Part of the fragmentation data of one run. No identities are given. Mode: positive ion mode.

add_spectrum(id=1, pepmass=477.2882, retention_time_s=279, mz=[477.286,103.074,474.777,474.813,117.092,161.120,474.280,195.117,104.080,191.125,475.283,285.162,254.106,297.144,265.183,448.268,449.940,475.201], ab=[100,22,16,10,9,7,7,7,6,6,6,5,5,5,5,5,4,4])

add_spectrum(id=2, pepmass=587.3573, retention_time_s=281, mz=[587.354,584.877,147.101,103.077,117.090,584.339,161.122,177.115,191.127,133.086,585.371,89.060,270.159,199.091,487.314,205.143,223.156,410.787], ab=[100,27,19,15,7,6,5,5,5,4,4,4,3,3,3,3,3,3])

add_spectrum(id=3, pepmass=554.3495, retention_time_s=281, mz=[147.103,103.075,117.092,133.084,177.113,89.061,355.235,158.092,191.128,552.794,209.127,297.201,173.123,224.133,240.150,415.934,85.066,215.900], ab=[100,85,75,42,40,31,28,25,23,21,19,19,19,18,18,17,17,17])

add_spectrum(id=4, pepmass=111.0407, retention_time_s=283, mz=[79.018,100.993], ab=[100,43])

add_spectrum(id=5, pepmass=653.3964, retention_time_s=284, mz=[653.389,651.411,650.917,103.074,133.083,161.116,610.719,117.089,178.115,89.061,510.390,501.766,219.160,327.200,330.924,148.112,345.186,231.054], ab=[100,27,19,18,16,16,9,8,8,8,8,7,7,7,6,6,6,6])

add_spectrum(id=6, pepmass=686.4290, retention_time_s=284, mz=[117.094,103.078,133.086,553.318,191.127,287.700,390.457,589.197,205.145,124.083,277.169,180.108,425.214,537.308,358.207,89.076,114.062,651.213], ab=[100,94,61,47,43,37,37,37,36,35,35,32,31,31,31,30,29,29])

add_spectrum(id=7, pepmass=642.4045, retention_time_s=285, mz=[117.092,103.078,147.103,191.127,639.350,89.057,191.148,294.363,640.358,172.115,587.328,630.579,523.308,433.776,597.357,278.070,451.287,133.083], ab=[100,100,63,53,39,38,38,35,33,31,31,30,30,29,29,28,28,27])

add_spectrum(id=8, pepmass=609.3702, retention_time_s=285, mz=[609.368,607.377,103.076,117.093,606.878,553.789,530.274,316.888,496.738,220.107,319.081,191.123,304.334,451.913,486.797,586.367,459.824,509.233], ab=[100,45,42,37,29,28,27,25,24,24,23,22,22,22,21,21,20,19])

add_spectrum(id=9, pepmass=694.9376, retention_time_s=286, mz=[177.112,117.092,692.474,235.149,423.827,367.832,370.876,314.858,366.888,426.215,673.724,683.705,147.102,361.415,251.078,639.386,501.557,215.132], ab=[100,65,64,55,52,43,43,41,41,40,40,39,37,37,34,34,33,32])

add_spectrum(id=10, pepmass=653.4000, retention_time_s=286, mz=[653.396,122.069,499.376,651.344,452.805,237.149,353.126,103.073,245.078,651.059,565.776,651.410,177.112,408.799,650.910,588.049,433.258,499.314], ab=[100,58,50,49,46,41,41,39,38,37,37,35,34,34,34,33,32,31])

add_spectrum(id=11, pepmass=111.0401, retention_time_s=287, mz=[87.003,99.534,74.979,98.513], ab=[100,85,65,41])

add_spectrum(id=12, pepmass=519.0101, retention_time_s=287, mz=[507.501,103.075,509.987,201.120,303.133,451.985,342.682,117.092,505.240,446.993,395.475,431.260,192.115,498.858,229.922,313.803,492.820,517.292], ab=[100,39,26,25,22,21,20,20,19,18,18,17,17,17,16,16,16,16])

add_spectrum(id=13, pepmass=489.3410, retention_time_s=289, mz=[489.337,294.290,374.254,169.115,374.719,209.086,231.115,133.077,486.297,374.833,446.226,473.333,459.762,209.139,368.877,410.863,486.261,86.070], ab=[100,11,10,10,10,9,9,9,8,8,8,8,8,8,8,8,8,7])

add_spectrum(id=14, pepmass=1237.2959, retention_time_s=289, mz=[316.286,317.292,280.267,299.284,298.274,319.218,947.965,158.091,163.070,505.357,616.159,1136.492,149.061,316.334,318.295,855.431,1020.352,445.186], ab=[100,19,16,15,8,8,8,7,7,7,6,6,6,6,6,5,5,5])

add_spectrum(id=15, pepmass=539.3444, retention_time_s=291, mz=[103.076,147.101,133.085,161.116,117.091,205.140,537.300,293.200,191.130,177.113,537.798,89.059,535.990,246.150,87.082,129.094,498.495,369.247], ab=[100,58,38,27,27,17,15,15,15,14,14,14,13,13,12,10,10,9])

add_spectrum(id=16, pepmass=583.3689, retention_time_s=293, mz=[103.075,147.102,117.092,177.110,89.061,205.142,231.139,209.125,580.001,581.334,118.095,161.120,129.091,191.126,133.087,148.106,173.123,304.694], ab=[100,64,35,29,23,20,18,18,18,17,17,15,15,14,14,13,13,12])

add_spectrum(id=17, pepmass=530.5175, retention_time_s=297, mz=[507.501,528.322,498.495,516.507,528.816,305.836,493.437,398.094,494.817,101.060,499.508,378.151,499.781,384.404,192.130,270.980,501.138,385.062], ab=[100,69,58,55,54,53,52,47,47,44,42,39,39,37,37,36,36,35])

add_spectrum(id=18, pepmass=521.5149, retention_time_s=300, mz=[507.500,507.992,498.514,478.446,507.653,427.343,490.098,147.104,391.445,395.991,436.841,516.494,403.964,103.074,132.984,505.320,504.131,177.108], ab=[100,54,45,43,36,34,32,31,31,31,31,30,29,28,28,27,27,26])

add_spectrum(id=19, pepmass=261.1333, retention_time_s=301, mz=[261.130,217.116,190.122,190.886,204.921,237.060], ab=[100,18,16,16,14,6])

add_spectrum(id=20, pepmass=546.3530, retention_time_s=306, mz=[147.102,103.077,117.092,177.112,544.302,161.119,133.084,131.108,305.155,384.261,352.368,544.801,417.245,193.095,297.077,451.875,355.233,202.113], ab=[100,96,56,47,42,41,34,28,27,25,20,19,19,18,18,18,17,17])

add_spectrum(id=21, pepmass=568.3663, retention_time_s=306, mz=[117.090,147.102,133.091,566.824,103.076,131.105,161.118,89.060,435.260,355.236,418.503,328.376,338.862,436.259,101.059,231.144,245.289,547.606], ab=[100,54,47,36,31,27,24,19,18,16,16,16,15,15,14,14,14,14])

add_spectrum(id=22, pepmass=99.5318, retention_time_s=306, mz=[97.030,79.018,80.993,98.029,97.008,81.012], ab=[100,78,36,35,32,12])

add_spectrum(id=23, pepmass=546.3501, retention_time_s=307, mz=[131.109,147.101,544.306,171.139,176.122,348.220,442.214,395.825,544.814,223.158,490.759,353.838,206.137,469.891,412.838,366.195,379.173,273.168], ab=[100,85,65,63,57,53,47,45,45,40,40,39,37,37,36,35,34,34])

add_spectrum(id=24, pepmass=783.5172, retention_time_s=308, mz=[783.508,757.489,706.777,269.076,254.240,327.196,676.764,284.094,303.181,629.699,242.160,574.747,779.560,652.719,744.696,470.812,658.712,225.938], ab=[100,5,5,5,5,4,4,4,4,4,4,4,4,3,3,3,3,3])

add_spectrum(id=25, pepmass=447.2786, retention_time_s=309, mz=[447.280,103.075,117.095,367.369,325.374,289.165,392.817,119.097,111.046,385.138,445.230,437.857,245.100,424.352,427.850,428.849,389.997,403.174], ab=[100,32,32,30,30,29,27,26,25,25,24,23,21,20,20,20,19,18])

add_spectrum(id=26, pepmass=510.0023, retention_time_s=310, mz=[507.498,103.074,191.136,202.105,177.116,453.949,498.488,89.059,167.082,131.069,245.158,147.102,171.138,177.178,451.501,499.003,507.995,406.493], ab=[100,55,28,28,27,22,20,19,19,19,18,18,18,18,18,18,17,15])

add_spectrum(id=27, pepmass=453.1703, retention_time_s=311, mz=[453.167,234.072,259.151,221.161,418.234,175.099,332.150,171.136,297.246,424.812,241.896,279.181,133.085,194.118,261.097,103.076,345.184,328.095], ab=[100,7,7,6,6,6,6,5,5,5,5,5,5,5,5,5,4,4])

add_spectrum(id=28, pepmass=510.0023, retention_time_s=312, mz=[103.077,133.085,89.061,507.495,177.111,131.070,161.121,117.092,223.158,498.499,507.562,508.013,507.300,129.091,465.274,101.057,87.066,341.220], ab=[100,78,62,58,57,43,37,35,32,30,27,25,24,23,22,21,20,19])

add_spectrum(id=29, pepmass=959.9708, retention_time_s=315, mz=[959.967,508.291,774.689,413.877,659.824,769.718,654.404,628.714,958.018,587.860,653.396,942.045,697.417,768.694,874.698,151.987,868.649,957.841], ab=[100,20,19,17,16,15,15,13,13,13,13,13,12,12,12,11,11,10])

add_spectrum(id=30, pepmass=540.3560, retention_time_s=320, mz=[103.076,117.091,177.112,131.107,133.090,147.103,161.116,507.514,191.131,433.495,89.062,172.104,377.219,129.089,104.084,330.835,81.040,121.066], ab=[100,81,55,45,40,33,31,30,26,21,21,21,20,20,19,19,19,18])

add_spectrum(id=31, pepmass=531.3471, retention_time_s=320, mz=[103.077,161.117,89.062,147.103,191.129,117.091,529.296,507.503,133.087,205.143,467.147,131.104,287.185,209.124,370.212,151.098,177.114,202.119], ab=[100,63,54,52,45,37,34,31,30,29,27,24,23,23,22,20,20,20])

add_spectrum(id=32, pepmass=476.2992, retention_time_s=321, mz=[476.300,103.075,473.789,117.094,436.260,191.131,133.089,401.226,474.251,412.835,473.824,99.081,318.236,303.046,325.294,147.098,417.100,330.213], ab=[100,30,29,27,19,18,14,12,11,11,11,11,10,10,10,10,10,10])

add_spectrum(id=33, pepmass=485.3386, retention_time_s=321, mz=[103.076,281.931,117.092,89.059,248.780,161.119,396.288,348.721,354.802,297.822,262.913,417.832,310.909,365.816,235.160,466.871,134.091,300.932], ab=[100,84,69,60,53,51,43,37,36,35,34,33,32,31,27,27,26,25])

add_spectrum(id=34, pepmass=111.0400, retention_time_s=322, mz=[79.019,88.021,91.029,92.941,101.004,88.048,74.974], ab=[100,78,74,66,19,18,15])

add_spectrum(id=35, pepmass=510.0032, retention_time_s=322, mz=[507.499,498.494,147.104,205.142,117.088,177.112,133.088,254.122,103.077,89.057,235.153,508.007,134.089,131.111,127.119,132.130,427.908,101.063], ab=[100,86,72,53,50,45,45,41,40,39,35,35,34,31,30,28,26,25])

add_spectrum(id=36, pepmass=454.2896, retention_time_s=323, mz=[454.287,155.101,311.882,117.090,105.036,342.200,103.077,353.273,149.070,213.113,259.154,389.900,394.239,451.774,452.234,194.119,383.161,264.085], ab=[100,27,24,21,21,21,20,19,18,17,17,17,17,16,16,15,15,14])

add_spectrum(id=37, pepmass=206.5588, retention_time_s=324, mz=[105.032,197.013,196.132,177.039,179.003,152.952,193.005,105.102,105.118,188.053], ab=[100,59,32,24,23,20,19,7,6,4])

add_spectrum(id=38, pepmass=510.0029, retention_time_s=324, mz=[498.487,177.114,103.075,117.095,321.930,451.490,247.936,507.502,507.287,147.102,173.117,509.997,434.837,508.265,489.951,327.844,391.845,335.867], ab=[100,72,58,39,39,37,32,32,31,28,28,27,26,24,24,22,21,21])

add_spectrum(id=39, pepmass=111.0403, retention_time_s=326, mz=[88.022,99.014,79.019,100.013,100.033,87.005,97.992,92.942,74.974], ab=[100,24,22,21,20,18,16,15,6])

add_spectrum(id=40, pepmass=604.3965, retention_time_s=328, mz=[117.092,147.103,103.076,133.083,161.119,177.111,131.102,131.067,169.094,326.854,509.321,129.098,249.165,89.059,187.112,337.224,433.253,407.222], ab=[100,73,40,40,24,20,19,18,18,17,15,15,15,14,14,14,14,13])

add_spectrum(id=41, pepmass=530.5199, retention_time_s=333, mz=[527.832,147.103,117.090,528.334,527.327,103.077,133.087,507.490,161.118,249.169,267.184,191.129,235.155,131.104,177.112,85.065,498.484,427.335], ab=[100,75,70,69,64,48,30,29,25,21,20,20,18,18,16,15,15,14])

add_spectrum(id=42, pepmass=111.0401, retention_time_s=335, mz=[79.016,91.026,97.027,88.021,100.036,102.033,87.005,99.012], ab=[100,96,60,53,50,46,42,33])

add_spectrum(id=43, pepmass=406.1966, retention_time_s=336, mz=[406.193,388.184,388.891,175.965,389.199,330.877,365.730,223.936,169.055,291.105,347.270,390.179,324.078,187.067,388.398,388.465,241.939,269.268], ab=[100,18,7,6,5,4,4,4,3,3,3,3,3,3,3,3,2,2])

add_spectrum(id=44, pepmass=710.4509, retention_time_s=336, mz=[710.443,707.967,708.467,131.105,694.441,103.074,676.232,117.091,149.123,219.159,191.128,210.117,181.114,131.070,205.143,699.424,345.016,233.064], ab=[100,14,10,9,5,4,4,4,4,4,4,4,4,4,4,4,4,4])

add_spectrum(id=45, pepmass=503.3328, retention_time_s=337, mz=[133.086,131.105,117.094,503.326,330.031,219.160,247.086,441.750,393.112,493.485,219.126,464.302,442.300,192.134,206.144,417.851,205.063,429.694], ab=[100,69,59,56,36,33,33,29,26,26,25,25,24,22,22,22,22,22])

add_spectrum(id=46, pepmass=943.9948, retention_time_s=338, mz=[943.994,355.022,940.967,592.998,803.817,271.149,394.221,816.181,607.324,245.065,783.803,506.293,431.266,928.429,759.074,926.956,901.988,909.740], ab=[100,4,3,3,3,2,2,2,2,2,2,2,2,2,2,2,2,2])

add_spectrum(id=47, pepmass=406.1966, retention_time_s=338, mz=[406.194,388.183,389.186,294.206,317.207,316.209,321.892,236.990,387.767,343.826,402.762,404.008,369.136,378.869,350.233,368.883,231.998,239.071], ab=[100,23,8,4,3,3,3,3,3,2,2,2,2,2,2,2,2,2])

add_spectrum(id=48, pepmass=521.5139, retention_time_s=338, mz=[507.500,508.010,89.057,498.493,519.032,363.210,305.159,394.199,395.485,469.938,252.177,326.175,446.174,303.835,516.503,227.165,121.064,199.163], ab=[100,60,47,45,38,36,35,35,34,34,33,33,33,31,31,30,30,30])

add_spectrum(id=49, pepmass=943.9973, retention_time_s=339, mz=[943.989,529.455,852.730,836.981,848.559,135.090,738.787,415.232,570.983,857.837,805.492,850.448,662.720,252.079,367.164,569.717,809.760,607.784], ab=[100,4,3,3,3,3,3,3,3,3,2,2,2,2,2,2,2,2])

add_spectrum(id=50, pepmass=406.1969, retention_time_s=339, mz=[406.194,388.185,389.192,390.185,334.189,381.174,350.869,295.222,286.021,268.267,330.225,293.200,351.134,136.918,370.880,250.019,236.998,344.735], ab=[100,36,13,5,5,4,4,4,3,3,3,3,3,3,3,3,3,3])

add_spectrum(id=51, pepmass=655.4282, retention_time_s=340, mz=[161.115,103.075,133.087,287.200,205.145,117.091,377.741,231.149,143.106,253.165,213.115,637.626,155.105,127.075,99.079,634.693,282.264,509.810], ab=[100,79,56,47,46,39,38,35,34,32,32,30,30,29,28,28,26,26])

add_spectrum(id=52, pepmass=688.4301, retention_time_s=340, mz=[688.429,685.957,686.459,685.897,605.776,452.821,522.579,117.095,267.172,161.117,258.146,478.438,359.210,179.112,651.433,404.300,275.165,254.091], ab=[100,20,12,9,9,8,8,7,7,7,7,7,7,7,7,6,6,6])

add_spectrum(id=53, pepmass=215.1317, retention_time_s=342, mz=[192.972,103.947,134.981], ab=[100,61,54])

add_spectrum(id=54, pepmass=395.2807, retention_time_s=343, mz=[395.277,393.279,359.198,277.217,251.136,379.121,338.849,286.891,385.216,326.903], ab=[100,7,7,6,6,6,3,3,3,2])

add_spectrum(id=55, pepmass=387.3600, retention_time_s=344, mz=[296.298,387.364,255.852,370.886,204.116,363.715,340.881,282.914,372.240,203.095,316.849,328.253,308.914,334.862,274.887,299.274,301.007,341.185], ab=[100,26,11,10,10,9,8,8,8,8,7,7,6,6,6,5,5,5])

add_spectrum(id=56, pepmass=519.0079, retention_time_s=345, mz=[507.509,498.495,395.484,478.000,278.198,491.020,253.164,133.086,131.110,191.130,516.808,87.081,285.831,410.311,440.969,348.978,367.230,499.275], ab=[100,40,36,24,23,23,23,22,21,21,21,21,21,21,19,19,18,18])

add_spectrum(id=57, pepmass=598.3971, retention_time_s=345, mz=[177.118,117.089,103.074,161.117,550.788,307.344,147.104,169.119,487.515,596.339,131.112,589.829,227.155,388.895,205.142,249.172,117.125,402.113], ab=[100,88,76,67,62,60,59,56,52,51,49,46,45,45,44,44,44,44])

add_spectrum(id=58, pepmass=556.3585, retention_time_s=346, mz=[556.351,89.058,117.093,103.075,309.142,386.910,95.009,240.157,548.322,249.171,177.113,189.111,343.208,104.078,296.194,374.231,551.309,313.876], ab=[100,47,45,26,18,16,15,14,13,12,12,12,12,11,11,11,11,11])

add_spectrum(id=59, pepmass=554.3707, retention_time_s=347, mz=[103.073,161.117,387.240,554.376,232.128,133.086,359.210,117.088,410.042,470.798,530.612,147.124,205.145,347.722,147.101,342.360,357.352,118.103], ab=[100,60,49,37,35,34,34,33,32,31,31,29,28,28,27,27,27,26])

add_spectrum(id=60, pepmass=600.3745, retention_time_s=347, mz=[600.377,597.895,103.076,370.207,117.092,498.504,408.373,272.886,597.372,104.080,252.164,559.212,386.172,87.042,205.139,540.047,213.102,598.473], ab=[100,47,28,27,26,26,25,23,22,21,21,20,20,20,19,19,18,18])

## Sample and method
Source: Homo sapiens
Mass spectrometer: maXis
Material: facial skin swab
Clinical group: healthy
Extract: ethanol-water 1:1
Method: C18 reverse phase, ESI positive, maXis
Project: Shiseido skin samples
